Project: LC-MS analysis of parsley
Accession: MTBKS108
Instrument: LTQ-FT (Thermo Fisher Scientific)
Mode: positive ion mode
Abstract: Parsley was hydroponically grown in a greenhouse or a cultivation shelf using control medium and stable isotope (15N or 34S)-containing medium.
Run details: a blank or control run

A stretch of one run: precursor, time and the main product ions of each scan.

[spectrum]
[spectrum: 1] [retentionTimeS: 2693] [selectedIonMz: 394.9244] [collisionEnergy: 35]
# mz | Rel. Int.
134.147 | 10.2
149.005 | 22.0
150.999 | 12.7
201.103 | 5.6
203.071 | 7.0
249.282 | 7.3
265.277 | 5.1
286.289 | 7.6
288.324 | 7.4
293.242 | 19.4
294.097 | 12.5
307.336 | 18.0
311.085 | 18.3
316.079 | 12.5
335.008 | 14.2
338.347 | 21.4
339.393 | 19.4
349.239 | 23.0
350.381 | 10.3
351.315 | 13.2
353.385 | 11.6
354.163 | 16.6
376.243 | 57.5
377.156 | 100.0

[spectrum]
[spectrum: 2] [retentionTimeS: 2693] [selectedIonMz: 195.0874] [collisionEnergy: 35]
# mz | Rel. Int.
88.926 | 5.8
133.058 | 4.8
138.083 | 100.0
151.149 | 5.4
153.907 | 9.2
177.018 | 6.2

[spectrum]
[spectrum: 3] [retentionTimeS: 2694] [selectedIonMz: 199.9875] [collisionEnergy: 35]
# mz | Rel. Int.
158.874 | 100.0

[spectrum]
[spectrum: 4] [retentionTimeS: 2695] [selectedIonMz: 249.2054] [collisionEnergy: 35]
# mz | Rel. Int.
101.036 | 5.0
114.847 | 37.4
116.961 | 11.8
172.990 | 100.0
175.067 | 10.2
231.126 | 9.6

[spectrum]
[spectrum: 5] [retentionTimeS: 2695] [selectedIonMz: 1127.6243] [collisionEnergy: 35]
# mz | Rel. Int.
1042.808 | 7.1
1089.791 | 21.3
1105.494 | 100.0
1108.516 | 99.3

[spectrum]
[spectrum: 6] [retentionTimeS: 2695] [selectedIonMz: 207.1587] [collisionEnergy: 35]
# mz | Rel. Int.
89.032 | 19.4
133.070 | 52.5
145.093 | 38.1
151.067 | 100.0
166.002 | 9.5
189.115 | 16.3

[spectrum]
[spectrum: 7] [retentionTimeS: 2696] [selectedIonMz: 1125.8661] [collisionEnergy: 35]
# mz | Rel. Int.
994.231 | 10.4
1069.204 | 94.9
1072.091 | 71.7
1082.156 | 21.7
1123.073 | 100.0

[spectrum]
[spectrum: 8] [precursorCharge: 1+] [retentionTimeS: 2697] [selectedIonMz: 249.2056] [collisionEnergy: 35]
# mz | Rel. Int.
114.882 | 35.5
117.052 | 15.3
173.093 | 100.0
174.983 | 12.7
193.014 | 4.0
203.112 | 5.6
208.073 | 6.4
231.213 | 7.5

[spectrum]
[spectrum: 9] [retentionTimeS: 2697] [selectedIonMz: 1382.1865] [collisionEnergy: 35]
# mz | Rel. Int.
1283.154 | 79.6
1340.569 | 100.0
1363.833 | 38.8

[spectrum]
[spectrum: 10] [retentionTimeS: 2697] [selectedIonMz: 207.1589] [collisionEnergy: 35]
# mz | Rel. Int.
89.000 | 21.6
132.969 | 52.7
145.060 | 38.2
150.984 | 100.0
165.141 | 4.0
166.022 | 6.5
189.112 | 9.5

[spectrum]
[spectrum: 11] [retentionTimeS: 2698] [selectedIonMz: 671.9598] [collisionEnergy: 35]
# mz | Rel. Int.
513.863 | 52.1
545.808 | 51.5
559.047 | 35.1
564.978 | 8.0
583.563 | 29.3
592.060 | 8.0
598.727 | 17.2
600.918 | 22.6
601.588 | 40.8
612.990 | 41.5
618.234 | 13.4
618.874 | 40.6
625.086 | 47.9
626.321 | 22.0
635.776 | 7.3
637.314 | 81.5
642.656 | 19.3
653.831 | 100.0
663.223 | 63.6
668.549 | 8.4

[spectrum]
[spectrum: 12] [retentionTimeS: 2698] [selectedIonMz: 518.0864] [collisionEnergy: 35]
# mz | Rel. Int.
177.126 | 7.8
230.151 | 5.0
370.234 | 5.2
401.164 | 8.8
423.490 | 4.3
459.476 | 11.8
461.867 | 7.9
471.821 | 50.7
477.091 | 12.6
482.309 | 7.5
483.250 | 6.1
487.697 | 10.5
496.419 | 18.9
500.022 | 100.0
503.058 | 29.7

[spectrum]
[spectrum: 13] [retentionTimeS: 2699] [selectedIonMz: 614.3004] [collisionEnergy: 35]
# mz | Rel. Int.
213.054 | 33.4
298.726 | 16.0
460.093 | 21.8
475.485 | 15.2
480.812 | 19.3
484.282 | 31.0
511.790 | 46.9
544.985 | 81.2
551.626 | 32.6
556.309 | 60.2
566.069 | 20.3
567.938 | 47.3
568.685 | 11.3
576.044 | 45.9
577.337 | 11.3
578.759 | 19.7
583.275 | 39.7
585.735 | 25.4
590.113 | 14.6
592.560 | 44.3
593.740 | 62.5
595.808 | 80.4
599.991 | 100.0
601.575 | 24.3
604.549 | 17.6

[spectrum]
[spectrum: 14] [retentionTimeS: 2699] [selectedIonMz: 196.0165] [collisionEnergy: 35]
# mz | Rel. Int.
89.056 | 4.9
137.947 | 100.0
139.056 | 14.4
152.055 | 5.4
154.938 | 97.5
177.158 | 4.8
178.177 | 7.3
184.237 | 8.6

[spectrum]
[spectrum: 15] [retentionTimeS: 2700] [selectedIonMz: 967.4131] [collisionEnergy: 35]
# mz | Rel. Int.
867.488 | 64.8
887.132 | 84.5
895.757 | 28.4
907.889 | 73.2
944.004 | 100.0
944.984 | 50.3
948.901 | 82.1
959.513 | 99.8

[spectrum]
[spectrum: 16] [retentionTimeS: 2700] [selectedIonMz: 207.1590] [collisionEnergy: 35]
# mz | Rel. Int.
89.055 | 21.1
133.039 | 42.5
145.080 | 28.7
151.064 | 100.0
166.003 | 9.4
178.977 | 4.5
189.115 | 12.1

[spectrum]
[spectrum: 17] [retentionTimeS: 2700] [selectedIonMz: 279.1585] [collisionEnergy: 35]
# mz | Rel. Int.
149.071 | 32.3
167.017 | 50.7
195.148 | 4.7
201.098 | 4.9
204.261 | 18.7
204.987 | 100.0
221.225 | 9.9
233.069 | 6.3
234.873 | 9.7
236.881 | 8.3
237.963 | 20.3
243.211 | 6.8
261.100 | 20.4

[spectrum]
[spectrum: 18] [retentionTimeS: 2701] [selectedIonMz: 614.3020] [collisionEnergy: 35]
# mz | Rel. Int.
236.958 | 11.4
356.992 | 24.8
461.327 | 44.8
483.302 | 36.1
506.053 | 10.1
518.300 | 49.5
533.687 | 80.3
536.981 | 26.0
550.427 | 12.7
551.943 | 93.4
566.996 | 19.4
568.141 | 100.0
570.311 | 22.9
570.938 | 24.8
572.910 | 74.0
575.888 | 46.5
585.047 | 50.8
589.963 | 12.7
594.033 | 14.1
595.146 | 65.9
595.793 | 59.2
596.791 | 50.8
597.898 | 61.0

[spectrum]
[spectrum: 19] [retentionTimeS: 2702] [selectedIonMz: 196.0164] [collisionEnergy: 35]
# mz | Rel. Int.
137.995 | 100.0
139.085 | 18.9
150.974 | 5.5
152.023 | 10.2
154.954 | 90.2
178.112 | 6.8

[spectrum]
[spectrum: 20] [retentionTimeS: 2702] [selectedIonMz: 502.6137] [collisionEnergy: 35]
# mz | Rel. Int.
318.118 | 8.9
327.962 | 14.7
374.111 | 12.0
396.297 | 14.9
396.942 | 5.2
403.307 | 14.5
406.077 | 5.2
415.099 | 13.3
424.463 | 14.1
425.271 | 13.4
430.161 | 13.5
456.391 | 9.3
457.664 | 4.9
459.213 | 25.2
460.723 | 100.0
467.095 | 41.5
474.863 | 45.1
478.260 | 11.3
479.023 | 11.2
484.051 | 79.4
485.200 | 41.0
485.858 | 31.1

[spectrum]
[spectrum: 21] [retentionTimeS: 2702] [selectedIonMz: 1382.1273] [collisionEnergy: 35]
# mz | Rel. Int.
1185.687 | 100.0

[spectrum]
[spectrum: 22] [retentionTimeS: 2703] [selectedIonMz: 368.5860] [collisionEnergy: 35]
# mz | Rel. Int.
244.128 | 5.7
281.207 | 12.9
295.185 | 6.0
295.918 | 8.0
304.898 | 4.8
322.361 | 5.6
327.163 | 100.0
332.377 | 7.1
333.145 | 6.4
346.112 | 6.7
350.226 | 56.1
351.384 | 18.1
353.422 | 6.4

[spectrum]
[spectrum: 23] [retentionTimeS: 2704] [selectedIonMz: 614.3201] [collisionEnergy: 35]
# mz | Rel. Int.
407.149 | 23.1
464.113 | 11.8
521.150 | 18.2
524.357 | 7.7
525.736 | 19.1
544.956 | 10.2
548.232 | 58.0
556.640 | 35.5
562.881 | 55.1
567.791 | 64.9
571.277 | 49.9
572.773 | 100.0
578.148 | 19.0
578.786 | 32.7
581.253 | 56.6
582.064 | 10.3
591.480 | 46.9
596.331 | 82.0
605.058 | 45.3

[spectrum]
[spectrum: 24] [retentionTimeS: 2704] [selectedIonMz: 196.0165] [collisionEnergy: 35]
# mz | Rel. Int.
137.971 | 100.0
139.044 | 11.4
151.193 | 5.5
151.934 | 6.0
154.923 | 82.1

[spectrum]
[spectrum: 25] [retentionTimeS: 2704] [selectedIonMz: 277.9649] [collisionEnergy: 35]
# mz | Rel. Int.
147.188 | 5.4
187.136 | 4.6
189.065 | 4.2
201.176 | 4.2
219.259 | 5.5
231.016 | 13.4
235.174 | 100.0
236.920 | 73.4
246.988 | 11.6
251.046 | 5.1
253.969 | 7.1
254.881 | 9.1
260.165 | 21.2

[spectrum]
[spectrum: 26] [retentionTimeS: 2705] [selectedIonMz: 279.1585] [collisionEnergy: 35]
# mz | Rel. Int.
148.981 | 30.5
166.986 | 29.4
204.843 | 100.0
238.026 | 13.4
261.079 | 8.7

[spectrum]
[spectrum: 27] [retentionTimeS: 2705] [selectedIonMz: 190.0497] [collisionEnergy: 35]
# mz | Rel. Int.
149.017 | 100.0
161.959 | 5.0
169.053 | 5.6
172.142 | 20.7

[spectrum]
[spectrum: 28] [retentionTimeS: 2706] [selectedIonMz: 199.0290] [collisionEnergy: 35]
# mz | Rel. Int.
68.942 | 8.1
71.992 | 4.1
79.013 | 5.0
81.014 | 9.1
83.040 | 20.2
86.008 | 4.9
93.063 | 8.6
95.097 | 8.9
96.992 | 17.8
100.017 | 5.7
107.023 | 13.7
111.073 | 7.9
114.110 | 6.7
121.109 | 10.5
128.113 | 5.1
157.892 | 100.0

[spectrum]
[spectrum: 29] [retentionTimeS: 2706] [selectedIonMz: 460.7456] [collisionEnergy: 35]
# mz | Rel. Int.
213.087 | 25.0
293.204 | 9.2
313.034 | 12.9
316.121 | 4.8
369.278 | 4.7
379.160 | 12.9
386.090 | 5.5
387.335 | 16.1
389.108 | 16.1
397.241 | 50.0
398.307 | 16.7
401.280 | 10.3
403.488 | 8.4
405.237 | 7.2
415.176 | 77.3
419.151 | 100.0
419.982 | 31.2
423.005 | 18.2
425.094 | 10.0
432.978 | 4.4
433.980 | 15.7
440.182 | 10.7
441.785 | 61.3
442.495 | 53.3
443.422 | 57.3
448.756 | 11.6

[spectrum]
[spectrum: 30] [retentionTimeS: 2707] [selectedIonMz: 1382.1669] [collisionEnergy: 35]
# mz | Rel. Int.
1175.803 | 100.0
1363.673 | 96.5

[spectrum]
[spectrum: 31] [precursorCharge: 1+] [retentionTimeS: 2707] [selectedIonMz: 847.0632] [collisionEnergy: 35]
# mz | Rel. Int.
352.658 | 27.2
673.072 | 17.2
766.656 | 15.0
776.086 | 58.3
782.890 | 9.9
803.492 | 35.8
825.520 | 56.3
828.807 | 100.0
829.867 | 99.7
833.735 | 12.0
838.335 | 63.8

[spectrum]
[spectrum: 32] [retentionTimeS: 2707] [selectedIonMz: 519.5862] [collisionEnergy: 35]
# mz | Rel. Int.
212.194 | 5.7
227.234 | 7.1
244.062 | 12.4
281.026 | 83.0
368.084 | 9.1
370.193 | 8.4
373.976 | 16.1
393.476 | 15.6
429.964 | 17.4
433.073 | 16.5
460.530 | 12.8
466.028 | 36.4
472.529 | 24.3
473.579 | 43.0
474.375 | 7.7
477.886 | 33.5
479.038 | 30.2
482.658 | 14.4
484.076 | 17.8
490.731 | 62.3
499.381 | 11.0
500.877 | 7.7
501.605 | 65.4
503.099 | 100.0
510.670 | 39.7

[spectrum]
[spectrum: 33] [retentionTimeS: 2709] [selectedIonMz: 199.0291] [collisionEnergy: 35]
# mz | Rel. Int.
67.050 | 4.3
68.936 | 8.3
72.040 | 4.2
80.926 | 9.1
83.039 | 16.0
93.042 | 6.8
95.050 | 8.9
100.085 | 5.5
107.070 | 10.8
111.088 | 10.6
114.006 | 4.3
121.000 | 10.1
157.905 | 100.0
181.119 | 5.5

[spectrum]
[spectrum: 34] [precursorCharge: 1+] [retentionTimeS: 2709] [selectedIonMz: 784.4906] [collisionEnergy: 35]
# mz | Rel. Int.
397.455 | 4.6
485.244 | 4.4
679.509 | 9.7
738.013 | 4.9
752.228 | 4.0
756.937 | 6.1
765.920 | 8.6
766.869 | 19.4
767.477 | 100.0

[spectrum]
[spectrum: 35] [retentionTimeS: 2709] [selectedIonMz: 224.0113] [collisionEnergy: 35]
# mz | Rel. Int.
153.124 | 9.6
182.901 | 100.0
200.900 | 6.9
205.026 | 4.1
207.144 | 21.7
208.118 | 8.4

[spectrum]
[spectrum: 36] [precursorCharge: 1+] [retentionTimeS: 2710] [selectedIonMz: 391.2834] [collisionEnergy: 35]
# mz | Rel. Int.
126.894 | 4.4
149.071 | 100.0
150.101 | 80.3
167.084 | 70.8
167.905 | 9.2
176.183 | 5.3
257.981 | 7.5
262.167 | 4.4
279.025 | 8.6
280.083 | 22.6
287.971 | 15.2
329.115 | 13.9
330.011 | 6.8
343.371 | 5.6
347.020 | 8.0
347.685 | 6.4
348.297 | 5.0
349.235 | 5.9
350.984 | 15.4
356.040 | 5.2
356.981 | 7.5
364.319 | 4.3
368.794 | 7.2
373.990 | 22.9
375.005 | 5.0
384.344 | 10.9

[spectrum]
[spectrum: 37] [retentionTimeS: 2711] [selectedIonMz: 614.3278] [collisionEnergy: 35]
# mz | Rel. Int.
236.224 | 5.4
282.867 | 6.3
478.315 | 10.6
511.331 | 32.7
560.083 | 19.7
567.479 | 4.5
568.335 | 7.9
569.038 | 22.9
578.918 | 11.4
587.135 | 4.6
596.250 | 100.0
599.447 | 34.2
612.259 | 12.7

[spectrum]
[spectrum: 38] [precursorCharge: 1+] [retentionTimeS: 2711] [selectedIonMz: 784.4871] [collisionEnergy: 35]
# mz | Rel. Int.
397.380 | 5.8
485.159 | 6.2
573.458 | 4.0
679.232 | 4.0
737.766 | 4.6
765.985 | 7.7
767.374 | 100.0

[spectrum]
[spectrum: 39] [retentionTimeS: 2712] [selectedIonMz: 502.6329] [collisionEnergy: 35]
# mz | Rel. Int.
263.084 | 15.2
357.279 | 12.2
358.822 | 6.1
362.269 | 5.6
370.335 | 10.4
377.242 | 40.9
405.417 | 36.8
408.964 | 17.0
416.861 | 7.2
422.811 | 27.0
428.814 | 14.7
441.360 | 46.3
445.206 | 22.9
447.082 | 8.1
453.292 | 25.1
456.084 | 29.6
457.145 | 41.4
461.338 | 60.3
465.028 | 32.1
466.431 | 18.8
484.403 | 100.0
485.215 | 63.0
487.215 | 43.7
491.832 | 12.3
493.503 | 30.8
494.320 | 9.9
501.071 | 10.4

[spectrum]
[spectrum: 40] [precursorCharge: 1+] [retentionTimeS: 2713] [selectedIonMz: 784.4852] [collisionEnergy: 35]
# mz | Rel. Int.
723.369 | 4.1
747.922 | 8.5
767.448 | 100.0
